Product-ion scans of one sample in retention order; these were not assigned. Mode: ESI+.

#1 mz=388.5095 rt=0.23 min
mz,intensity
305.127,7
285.090,9
272.081,13
271.077,100
254.049,12
253.067,8
210.088,5
200.039,4
198.061,11
180.064,7
178.035,6
156.078,16
152.082,4
150.053,8
138.052,5
110.070,8

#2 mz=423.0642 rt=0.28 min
mz,intensity
366.109,11
365.105,100
203.052,65
185.042,24

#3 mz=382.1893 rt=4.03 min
mz,intensity
382.191,100
379.682,12
233.067,11
227.097,8

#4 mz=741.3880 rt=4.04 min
mz,intensity
741.388,100

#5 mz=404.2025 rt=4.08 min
mz,intensity
404.204,100
401.695,19
401.192,7
347.170,6
99.042,5

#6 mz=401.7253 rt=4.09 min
mz,intensity
391.191,64
379.681,53
379.183,100
251.080,86
207.051,67
183.078,61
161.065,54

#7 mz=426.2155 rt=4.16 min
mz,intensity
426.214,100
424.211,7
423.707,9
423.201,17
393.209,9
391.200,9

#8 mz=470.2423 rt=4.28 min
mz,intensity
470.242,100
467.739,9
467.228,18
393.212,5

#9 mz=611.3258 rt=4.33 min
mz,intensity
611.325,100
609.820,3
609.316,7
608.817,18
608.319,26
586.300,2
437.235,4
393.208,2
221.119,2
89.059,3

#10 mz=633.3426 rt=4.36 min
mz,intensity
633.339,100
631.827,2
631.329,8
630.831,17
630.328,23
437.231,1
393.219,1
331.177,1
133.085,3
89.060,2

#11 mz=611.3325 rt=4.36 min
mz,intensity
611.324,100
609.316,6
608.826,14
608.317,33
437.236,5
331.181,5
287.147,6
199.097,10
195.121,5
177.110,10
137.060,10
133.084,24
131.069,5
113.059,6
111.043,9
89.060,33

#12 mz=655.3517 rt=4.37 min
mz,intensity
655.351,100
653.342,6
652.845,12
652.341,24
576.813,5
133.081,5
89.058,4

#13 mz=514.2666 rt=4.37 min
mz,intensity
514.268,100
511.752,5
511.260,10
255.098,5
86.097,6

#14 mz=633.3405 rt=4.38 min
mz,intensity
633.339,100
631.811,2
631.334,7
630.830,15
630.329,28
481.268,2
177.107,3
155.067,2
137.059,2
133.084,7
89.060,5

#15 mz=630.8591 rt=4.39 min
mz,intensity
481.256,24
375.202,21
261.131,21
177.115,24
133.085,100

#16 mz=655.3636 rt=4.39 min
mz,intensity
653.850,15
653.345,27
652.844,59
652.341,100
630.822,5
630.319,6
437.231,11
393.215,4
349.182,8
305.162,5
261.131,4
177.114,5
133.084,18
89.060,10

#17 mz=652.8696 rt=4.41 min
mz,intensity
630.329,30
525.292,44
481.263,54
437.237,61
393.206,43
349.184,53
305.158,35
243.126,30
217.104,32
133.086,100
89.059,80

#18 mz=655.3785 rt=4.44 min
mz,intensity
653.346,17
652.843,22
652.338,45
622.029,22
419.235,14
287.147,15
177.113,40
133.086,100
95.047,16
91.047,13
89.059,27
87.046,17

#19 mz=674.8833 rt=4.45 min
mz,intensity
525.286,40
503.247,32
481.259,56
437.238,57
393.214,40
349.187,51
305.160,43
199.094,45
177.115,42
155.069,36
133.084,100
89.060,100

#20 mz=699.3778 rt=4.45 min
mz,intensity
699.378,100
697.372,9
696.872,15
696.365,23
674.354,2
644.009,5
481.261,2
349.181,4
283.179,2
177.112,5
134.090,2
133.083,6
89.061,3
87.046,2

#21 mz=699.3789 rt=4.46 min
mz,intensity
699.378,100
697.863,2
697.428,1
697.375,7
696.873,11
696.368,20
674.365,1
644.016,1
525.291,2
481.265,3
437.230,1
305.154,1
287.142,1
261.137,1
177.110,1
133.085,5
95.050,1
89.059,4

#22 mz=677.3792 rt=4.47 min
mz,intensity
675.357,34
674.861,40
674.354,90
622.025,11
525.292,16
331.176,12
287.151,13
243.120,19
199.105,11
177.111,40
155.063,11
137.058,18
133.085,100
131.070,20
111.044,16
89.060,36

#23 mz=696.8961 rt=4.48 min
mz,intensity
525.285,29
481.260,53
437.241,59
393.206,42
349.191,28
305.160,25
177.117,44
133.086,100
89.060,38
87.045,26

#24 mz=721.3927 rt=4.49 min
mz,intensity
721.391,100
719.386,9
718.886,17
718.382,19
696.869,1
609.316,2
525.276,2
481.261,2
375.207,1
331.172,2
243.121,2
177.116,2
155.073,4
137.060,2
133.085,9
99.043,2
89.061,3

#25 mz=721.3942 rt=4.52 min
mz,intensity
721.391,100
719.889,2
719.385,8
718.883,16
718.381,21
569.308,2
526.290,1
525.283,2
481.266,2
437.236,2
393.210,2
305.158,2
177.110,3
175.097,2
155.068,2
151.087,2
133.086,10
131.065,1
129.101,2
89.061,4
87.042,2

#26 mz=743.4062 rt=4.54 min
mz,intensity
743.403,100
741.397,8
740.898,19
740.398,15
525.285,3
481.264,3
437.229,3
243.121,2
177.112,3
137.060,2
133.084,9
111.043,2

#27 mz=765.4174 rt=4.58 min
mz,intensity
765.417,100
762.902,9
762.409,22
569.311,4
376.214,5
375.201,5
177.110,12
133.085,25
89.059,11

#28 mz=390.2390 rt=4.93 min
mz,intensity
390.241,22
137.059,40
114.066,100

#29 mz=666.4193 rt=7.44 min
mz,intensity
666.418,100
663.406,6
622.033,4

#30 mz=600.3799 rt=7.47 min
mz,intensity
600.379,100
597.368,6
133.086,7
89.060,5

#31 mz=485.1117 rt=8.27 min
mz,intensity
485.113,100

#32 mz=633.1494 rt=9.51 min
mz,intensity
633.149,100
357.067,4
356.072,8
355.068,4
223.061,3

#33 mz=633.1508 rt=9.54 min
mz,intensity
633.150,100
373.097,1
372.104,1
361.034,2
360.032,1
359.033,1
358.069,2
357.069,5
356.072,2
355.071,4
301.064,2
300.064,1
299.063,2
287.009,1
286.013,1
285.006,2
268.988,1
227.041,2
226.045,1
225.058,3
224.065,2
223.063,2

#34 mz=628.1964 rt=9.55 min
mz,intensity
429.086,12
373.089,8
372.108,8
371.100,17
360.028,10
359.027,20
357.063,23
356.068,34
355.070,100
300.066,13
299.063,36
297.082,12
287.009,9
286.011,14
285.009,47
281.052,19
266.998,9
226.041,9
225.044,24
223.064,47
149.046,7
73.047,6

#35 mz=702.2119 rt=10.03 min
mz,intensity
601.517,13
429.088,14
373.089,11
372.101,10
371.102,20
360.028,11
359.027,22
357.069,19
356.072,17
355.069,100
341.018,17
300.062,14
299.064,33
286.008,12
285.009,26
281.050,16
266.996,12
225.047,10
224.065,11
223.063,46
167.056,11
149.043,11

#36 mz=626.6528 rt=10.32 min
mz,intensity
625.035,8
624.036,56
623.032,100
622.029,5
559.013,11
542.005,6
541.008,7
540.003,5
478.987,10
476.992,5
475.995,6
190.900,9

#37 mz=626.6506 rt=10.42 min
mz,intensity
625.030,8
624.036,83
623.031,100
622.030,5
560.018,4
542.010,6
541.010,13
539.996,6
478.992,6
477.993,7
476.996,7
456.981,6
331.958,4
284.813,5
190.902,21

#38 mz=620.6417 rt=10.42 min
mz,intensity
558.015,35
541.009,14
540.006,100
478.995,4
477.989,45
475.993,23
457.990,4
455.986,16
415.974,11
413.979,11
393.971,18
373.963,5
351.959,7
333.954,6
331.955,9
291.938,4

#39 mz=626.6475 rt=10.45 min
mz,intensity
625.036,5
624.037,61
623.031,100
622.030,7
559.012,5
542.016,6
541.006,14
477.008,5
393.974,4
190.902,28

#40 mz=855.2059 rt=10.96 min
mz,intensity
855.205,100
431.084,3
429.093,4
373.098,5
372.104,3
371.096,4
361.030,3
360.031,2
359.032,6
358.064,3
357.066,13
356.070,9
355.068,13
301.061,2
300.059,3
299.065,7
287.008,2
285.012,2
225.047,2
224.062,2
223.065,5
190.899,4

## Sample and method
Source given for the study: food metagenome
MS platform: maXis
Sample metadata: method: C18 reverse phase UHPLC, ESI positive, Bruker maXis impact HD; material: Ham_and_cheese_on_English_muffin; extract: ethanol-water (19:1); setting: solid material, frozen
Study: GFOP - Food - Beverage - Data set 1
Repository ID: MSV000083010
